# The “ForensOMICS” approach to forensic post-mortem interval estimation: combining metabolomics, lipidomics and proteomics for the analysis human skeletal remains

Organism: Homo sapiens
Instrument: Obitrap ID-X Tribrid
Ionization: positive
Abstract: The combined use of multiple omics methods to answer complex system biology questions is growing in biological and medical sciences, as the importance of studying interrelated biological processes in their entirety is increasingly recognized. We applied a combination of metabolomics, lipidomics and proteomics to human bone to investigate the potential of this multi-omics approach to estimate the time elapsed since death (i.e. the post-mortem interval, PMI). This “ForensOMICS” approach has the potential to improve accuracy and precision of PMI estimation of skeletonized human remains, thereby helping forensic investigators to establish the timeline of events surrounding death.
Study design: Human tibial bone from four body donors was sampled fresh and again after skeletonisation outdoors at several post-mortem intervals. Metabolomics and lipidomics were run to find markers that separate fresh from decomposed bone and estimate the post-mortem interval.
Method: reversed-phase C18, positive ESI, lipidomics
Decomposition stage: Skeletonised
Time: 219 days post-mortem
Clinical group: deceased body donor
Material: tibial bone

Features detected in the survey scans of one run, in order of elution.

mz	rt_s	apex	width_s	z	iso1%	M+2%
418.370	165	1.8e5	10	-	-	-
989.572	166	6.0e5	10	-	-	-
591.511	166	3.7e5	8	-	-	-
564.073	166	3.6e5	12	-	-	-
365.354	166	3.4e5	6	-	-	-
859.105	166	3.4e5	10	-	-	-
668.533	166	3.2e5	6	-	-	-
1054.773	166	2.4e5	7	-	-	-
1114.650	166	2.4e5	6	-	-	-
608.099	166	2.2e5	10	-	-	-
910.126	166	2.2e5	8	-	-	-
1052.768	166	9.5e5	8	-	-	-
524.374	166	5.4e5	7	-	-	-
459.396	167	1.9e5	5	-	-	-
543.490	167	7.9e5	10	1	37	-
990.073	167	3.8e5	10	1	40	-
559.485	167	3.2e5	22	-	-	-
569.070	167	3.1e5	2	-	-	-
550.504	167	3.0e5	17	-	-	-
525.044	167	2.7e5	5	-	-	-
486.361	167	2.2e5	9	-	-	-
533.281	167	1.9e5	5	-	-	-
408.365	168	9.0e5	5	1	34	-
791.595	168	2.3e5	9	-	-	-
815.580	168	1.8e5	7	-	-	-
989.070	169	5.1e5	8	-	-	-
374.380	169	2.5e5	5	-	-	-
549.397	169	2.4e5	6	-	-	-
510.438	171	8.2e5	18	-	-	-
429.338	171	7.3e5	5	1	29	-
481.453	171	7.0e5	5	1	40	-
1080.799	171	6.4e5	3	-	-	-
805.576	171	5.9e5	5	2	93	-
783.564	171	4.0e5	7	2	95	-
993.750	171	3.6e5	9	-	-	-
612.506	171	3.2e5	5	-	-	-
827.589	171	3.1e5	3	2	107	-
411.327	171	2.9e5	5	-	-	-
531.389	171	2.9e5	4	-	-	-
363.375	171	2.9e5	6	-	-	-
568.736	171	2.9e5	15	-	-	-
619.440	171	2.8e5	3	-	-	-
849.602	171	2.3e5	7	-	-	-
473.347	171	2.2e5	5	-	-	-
686.542	171	2.0e5	13	-	-	-
888.113	171	2.0e5	6	2	84	-
544.521	171	1.9e5	5	-	-	-
646.502	171	1.9e5	5	-	-	-
561.399	171	1.9e5	10	-	-	-
469.363	172	8.5e5	6	2	61	-
493.453	172	7.6e5	5	1	38	-
552.500	172	3.7e5	7	1	39	-
400.380	172	5.9e5	6	1	28	-
386.344	172	5.0e5	4	-	-	-
728.590	172	3.7e5	3	-	-	-
866.100	172	3.7e5	4	-	-	-
695.552	172	2.8e5	6	-	-	-
968.065	172	2.8e5	9	2	96	-
480.391	172	2.8e5	19	-	-	-
597.752	172	2.6e5	3	-	-	-
1151.765	172	2.5e5	8	-	-	-
605.425	172	2.1e5	7	-	-	-
649.492	172	1.9e5	8	-	-	-
430.391	172	1.9e5	5	-	-	-
881.118	172	1.8e5	5	-	-	-
505.475	173	5.4e5	7	1	41	-
439.406	173	3.9e5	6	1	27	-
354.374	173	1.9e5	6	-	-	-
504.704	174	2.3e5	6	-	-	-
389.391	174	1.9e5	10	-	-	-
761.550	175	5.2e5	6	2	83	-
694.550	175	2.8e5	14	-	-	-
887.531	175	2.2e5	7	2	94	-
489.443	176	5.1e5	6	1	31	-
740.040	176	3.9e5	5	-	-	-
448.453	176	3.7e5	10	-	-	-
727.529	176	3.6e5	7	-	-	-
433.453	176	3.1e5	10	1	39	-
417.422	176	2.3e5	6	-	-	-
507.469	176	2.2e5	6	-	-	-
1152.266	176	2.1e5	4	-	-	-
642.517	176	2.1e5	17	-	-	-
504.369	177	2.7e5	6	-	-	-
705.516	178	4.1e5	5	-	-	-
568.480	178	2.7e5	17	-	-	-
717.524	179	7.6e5	4	1	42	-
531.490	179	7.5e5	11	1	44	-
504.407	179	7.3e5	5	1	24	-
431.386	179	6.9e5	6	-	-	-
427.370	179	6.3e5	6	1	34	-
517.474	179	6.2e5	7	1	44	-
739.539	179	5.4e5	7	-	-	-
578.516	179	5.0e5	9	1	33	-
371.103	179	4.9e5	5	-	-	-
447.469	179	3.0e5	6	-	-	-
746.528	179	2.9e5	13	-	-	-
569.506	179	2.6e5	7	1	51	-
733.553	179	2.4e5	21	-	-	-
476.375	179	2.3e5	4	-	-	-
539.051	179	4.9e5	4	-	-	-
554.464	179	3.8e5	17	-	-	-
372.104	179	2.3e5	3	-	-	-
459.469	179	2.1e5	7	-	-	-
575.516	181	9.4e5	8	1	41	-
387.375	181	8.3e5	6	1	31	-
734.524	181	6.8e5	5	-	-	-
718.027	181	4.4e5	6	-	-	-
581.563	181	4.3e5	5	1	45	-
887.612	181	3.1e5	11	1	65	-
524.418	181	3.1e5	15	-	-	-
469.417	181	2.9e5	4	-	-	-
405.422	181	2.4e5	5	-	-	-
510.035	181	1.9e5	8	-	-	-
683.974	181	1.8e5	6	-	-	-
695.512	181	6.1e5	8	2	77	-
485.412	181	4.3e5	5	-	-	-
702.502	182	3.6e5	9	-	-	-
1024.092	182	2.3e5	7	-	-	-
367.334	182	2.0e5	4	-	-	-
473.485	182	1.9e5	9	-	-	-
541.474	183	1.8e5	22	-	-	-
673.498	183	7.0e5	7	2	99	-
844.588	184	2.0e5	13	-	-	-
466.412	184	1.0e6	20	-	-	-
584.438	184	9.0e5	6	-	-	-
363.375	184	6.9e5	3	-	-	-
534.509	184	6.0e5	3	-	-	-
450.469	184	5.8e5	13	-	-	-
778.549	184	5.2e5	3	-	-	-
353.390	184	4.9e5	6	-	-	-
436.365	184	4.8e5	20	-	-	-
576.413	184	4.3e5	12	-	-	-
553.726	184	4.2e5	7	-	-	-
541.452	184	4.2e5	3	-	-	-
728.590	184	4.1e5	17	-	-	-
923.640	184	3.7e5	5	-	-	-
910.126	184	3.7e5	5	-	-	-
664.465	184	3.7e5	28	-	-	-
888.113	184	3.7e5	5	-	-	-
510.402	184	3.6e5	33	-	-	-
524.454	184	3.5e5	16	-	-	-
476.411	184	3.3e5	6	-	-	-
684.563	184	3.3e5	9	1	46	-
629.504	184	3.2e5	5	-	-	-
488.360	184	3.2e5	3	-	-	-
477.443	184	3.1e5	5	1	47	-
554.394	184	3.0e5	19	-	-	-
639.948	184	3.0e5	3	2	39	-
946.155	184	2.9e5	5	2	66	-
668.986	184	2.8e5	12	-	-	-
1033.607	184	2.8e5	4	-	-	-
773.620	184	2.8e5	4	-	-	-
423.389	184	2.7e5	15	-	-	-
453.400	184	2.7e5	19	-	-	-
436.453	184	2.7e5	12	-	-	-
627.104	184	2.6e5	8	-	-	-
1025.095	184	2.5e5	4	-	-	-
392.375	184	2.5e5	9	-	-	-
497.448	184	2.5e5	3	-	-	-
449.376	184	2.3e5	5	-	-	-
801.064	184	2.3e5	3	-	-	-
602.946	184	2.1e5	12	-	-	-
469.864	184	2.1e5	4	-	-	-
511.442	184	2.0e5	17	-	-	-
967.666	184	2.0e5	7	2	100	-
724.513	184	2.0e5	5	-	-	-
748.571	184	1.9e5	12	-	-	-
450.380	184	1.9e5	4	-	-	-
612.471	184	1.9e5	21	-	-	-
651.486	185	5.6e5	6	2	77	-
506.422	185	2.1e5	7	-	-	-
612.763	185	1.9e5	21	-	-	-
1036.774	186	5.5e5	12	-	-	-
575.414	186	3.9e5	4	-	-	-
1184.847	186	3.3e5	10	-	-	-
1140.821	186	2.9e5	14	-	-	-
835.622	186	2.7e5	13	-	-	-
557.505	186	2.4e5	13	1	57	-
704.544	186	2.4e5	11	-	-	-
462.396	186	4.7e5	5	-	-	-
481.453	186	3.4e5	5	-	-	-
619.440	186	2.8e5	11	-	-	-
680.481	186	2.3e5	30	2	59	-
878.643	187	3.5e5	20	-	-	-
700.559	187	9.2e5	7	1	43	-
505.475	187	3.5e5	8	1	44	-
629.974	187	3.3e5	12	-	-	-
438.468	187	2.0e5	6	-	-	-
563.516	189	4.1e5	7	1	43	-
566.516	189	2.0e5	7	-	-	-
490.391	190	2.0e5	6	-	-	-
1170.859	191	6.7e5	5	1	37	-
594.948	191	6.6e5	6	-	-	-
654.519	191	3.3e5	6	-	-	-
568.737	192	3.2e5	5	-	-	-
656.533	192	9.8e5	4	1	40	-
607.460	192	6.2e5	3	2	47	-
629.471	192	5.4e5	12	1	36	-
585.444	192	4.7e5	3	2	49	-
658.476	192	4.4e5	11	-	-	-
357.328	192	3.3e5	3	-	-	-
425.391	192	3.0e5	6	-	-	-
589.532	192	2.6e5	16	1	43	-
640.538	192	2.5e5	4	-	-	-
627.438	192	2.3e5	8	-	-	-
646.972	192	2.2e5	4	-	-	-
985.579	193	7.4e5	7	1	83	25
577.532	193	7.0e5	12	-	-	-
452.521	193	6.3e5	3	1	30	-
614.450	193	4.4e5	7	-	-	-
820.601	193	4.3e5	17	-	-	-
478.391	193	3.7e5	3	-	-	-
480.428	193	3.2e5	3	-	-	-
598.454	193	3.1e5	5	-	-	-
543.469	193	2.9e5	4	1	50	-
865.598	193	2.7e5	19	1	87	-
665.799	193	2.6e5	5	-	-	-
468.347	193	2.5e5	4	-	-	-
804.607	193	2.1e5	20	-	-	-
924.644	193	2.1e5	4	-	-	-
717.558	193	2.0e5	17	-	-	-
680.534	193	3.6e5	7	-	-	-
1003.086	194	2.6e5	7	-	-	-
664.510	195	2.2e5	6	-	-	-
598.087	196	3.2e5	11	-	-	-
578.535	196	2.3e5	9	-	-	-
838.569	196	2.1e5	7	1	73	-
411.327	197	1.0e6	5	1	36	14
432.349	197	5.6e5	6	1	40	-
663.507	197	4.9e5	7	-	-	-
612.506	197	4.9e5	4	1	40	-
989.614	197	4.2e5	8	-	-	-
1034.671	197	3.2e5	6	1	67	37
563.433	197	2.4e5	6	2	49	-
391.344	197	2.2e5	5	-	-	-
447.469	197	1.8e5	5	-	-	-
476.427	197	2.2e5	6	-	-	-
668.534	198	9.1e5	5	1	40	12
673.492	198	3.9e5	7	1	37	-
1011.596	198	3.2e5	7	1	50	-
383.344	198	2.0e5	7	-	-	-
1003.587	200	2.8e5	8	-	-	-
495.469	200	7.2e5	6	-	-	-
990.617	200	2.5e5	8	-	-	-
490.427	201	4.6e5	5	1	30	-
541.418	201	2.7e5	4	2	48	-
582.547	202	5.9e5	6	1	39	-
568.480	202	4.2e5	6	-	-	-
1142.682	202	3.6e5	4	1	53	-
496.473	202	2.6e5	8	-	-	-
1041.729	202	1.8e5	5	-	-	-
982.583	202	1.9e5	4	-	-	-
699.505	203	3.0e5	7	1	52	-
496.879	204	2.1e5	7	-	-	-
536.405	204	1.9e5	16	-	-	-
963.597	204	7.0e5	6	1	66	22
509.485	204	3.9e5	3	1	37	-
391.407	204	2.4e5	5	-	-	-
1006.663	204	2.3e5	5	1	50	-
596.511	204	2.0e5	14	-	-	-
750.612	204	2.0e5	5	-	-	-
561.529	204	1.8e5	9	-	-	-
1008.655	205	3.5e5	6	1	82	23
592.463	205	1.8e5	5	-	-	-
749.040	207	4.4e5	7	-	-	-
642.447	207	2.0e5	5	-	-	-
510.035	207	2.0e5	23	-	-	-
707.493	207	1.9e5	15	-	-	-
514.378	207	1.9e5	11	-	-	-
953.677	207	1.9e5	7	-	-	-
603.547	207	1.8e5	14	-	-	-
682.550	208	6.7e5	6	1	47	-
687.506	208	2.8e5	6	-	-	-
577.532	208	5.1e5	7	-	-	-
524.454	208	4.3e5	7	-	-	-
474.865	208	3.2e5	5	-	-	-
924.643	208	2.9e5	5	-	-	-
580.532	208	2.7e5	10	1	54	-
437.343	208	2.5e5	4	-	-	-
486.432	208	2.3e5	17	-	-	-
945.654	208	2.0e5	11	-	-	-
651.792	210	1.9e5	7	-	-	-
906.701	210	4.0e5	7	-	-	-
713.520	210	3.2e5	8	1	46	-
461.365	210	3.1e5	6	2	75	-
461.485	210	2.5e5	10	-	-	-
459.349	211	2.8e5	5	-	-	-
730.247	211	1.0e6	5	1	69	52
411.327	211	6.1e5	5	1	34	-
637.116	212	2.9e5	2	-	-	-
522.206	212	2.9e5	5	1	40	-
627.103	212	2.6e5	4	-	-	-
550.237	212	2.3e5	5	-	-	-
844.588	212	2.3e5	10	-	-	-
618.478	212	2.2e5	5	-	-	-
532.474	212	1.9e5	10	-	-	-
445.122	212	4.7e5	6	1	33	-
977.613	213	3.3e5	6	1	45	-
529.453	213	2.1e5	6	-	-	-
706.213	213	1.8e5	5	-	-	-
547.521	215	1.0e6	8	1	38	8
590.447	215	6.0e5	6	1	39	-
488.412	217	2.2e5	6	-	-	-
597.485	218	3.7e5	6	-	-	-
1053.772	218	2.0e5	6	-	-	-
454.427	218	1.9e5	6	-	-	-
665.523	219	4.3e5	6	1	42	-
580.532	220	2.5e5	5	-	-	-
628.580	220	1.9e5	5	-	-	-
682.550	221	3.2e5	6	-	-	-
524.417	221	2.1e5	6	-	-	-
466.412	221	1.0e6	6	1	23	-
821.573	221	8.9e5	2	-	-	-
858.103	221	8.7e5	2	1	22	-
510.438	221	7.3e5	7	-	-	-
992.748	221	6.5e5	6	-	-	-
902.129	221	6.5e5	2	-	-	-
592.421	221	6.0e5	5	-	-	-
561.537	221	5.2e5	6	1	43	-
602.445	221	4.8e5	7	2	43	-
658.477	221	4.6e5	7	-	-	-
554.464	221	4.6e5	6	-	-	-
598.490	221	4.5e5	2	1	36	-
436.365	221	4.2e5	6	-	-	-
717.523	221	4.0e5	3	1	54	-
524.710	221	3.8e5	5	-	-	-
436.401	221	3.7e5	6	-	-	-
573.537	221	3.4e5	7	1	35	-
480.391	221	3.4e5	6	-	-	-
510.402	221	3.4e5	5	-	-	-
558.419	221	3.4e5	3	-	-	-
497.426	221	3.3e5	6	-	-	-
420.407	221	3.2e5	6	-	-	-
490.427	221	3.1e5	5	-	-	-
779.051	221	2.9e5	4	-	-	-
888.113	221	2.9e5	9	-	-	-
690.999	221	2.9e5	6	-	-	-
620.526	221	2.3e5	12	-	-	-
506.395	221	2.2e5	2	-	-	-
848.633	221	2.2e5	3	-	-	-
827.592	221	2.1e5	4	-	-	-
931.637	221	2.0e5	3	-	-	-
705.516	221	2.0e5	2	-	-	-
695.513	221	2.0e5	8	2	93	-
966.696	221	1.9e5	9	-	-	-
552.486	221	1.9e5	6	-	-	-
596.511	221	1.9e5	7	-	-	-
484.414	221	1.8e5	22	-	-	-
566.458	222	2.2e5	5	1	56	-
436.344	223	6.9e5	5	1	36	-
375.349	223	3.7e5	9	-	-	-
391.286	223	4.2e5	6	1	24	-
505.475	224	2.2e5	6	-	-	-
939.598	225	3.7e5	8	-	-	-
1036.707	226	5.9e5	5	1	55	25
940.601	226	2.2e5	6	-	-	-
777.577	227	2.5e5	7	-	-	-
606.478	227	7.5e5	5	1	39	-
610.489	227	3.7e5	12	-	-	-
509.419	227	2.9e5	3	-	-	-
444.385	227	2.9e5	5	-	-	-
665.423	227	2.0e5	14	-	-	-
724.508	227	2.0e5	6	-	-	-
1023.674	227	1.9e5	5	-	-	-
1101.794	227	1.9e5	5	-	-	-
795.546	227	1.8e5	16	-	-	-
512.373	228	4.7e5	5	-	-	-
679.538	228	3.9e5	5	1	47	-
535.449	228	3.5e5	6	1	44	-
977.613	228	3.2e5	4	1	58	-
1003.637	228	3.2e5	4	-	-	-
999.596	228	3.0e5	5	1	74	-
647.433	228	2.6e5	5	1	48	-
388.396	229	8.6e5	5	1	38	-
487.362	229	8.1e5	8	-	-	-
575.415	229	7.3e5	8	-	-	-
531.388	229	7.2e5	8	-	-	-
619.441	229	7.0e5	4	-	-	-
443.337	229	6.6e5	10	-	-	-
473.347	229	5.0e5	9	-	-	-
707.494	229	4.0e5	8	-	-	-
472.380	229	3.9e5	6	1	43	-
440.328	229	3.8e5	5	1	43	-
517.373	229	3.8e5	8	-	-	-
696.565	229	3.8e5	6	1	47	-
418.346	229	3.7e5	6	1	39	44
649.451	229	3.5e5	5	1	44	-
399.310	229	3.3e5	9	1	36	-
393.300	229	2.7e5	6	-	-	-
533.506	229	2.3e5	7	-	-	-
733.551	229	4.8e5	8	1	27	-
663.465	229	4.6e5	10	-	-	-
605.425	229	4.5e5	5	-	-	-
561.399	229	4.4e5	9	1	29	-
1056.734	229	4.1e5	6	1	83	-
751.520	229	4.0e5	6	-	-	-
1078.716	229	3.9e5	5	1	73	-
622.483	229	3.1e5	6	1	26	-
1173.808	229	2.2e5	4	-	-	-
501.379	229	2.2e5	6	-	-	-
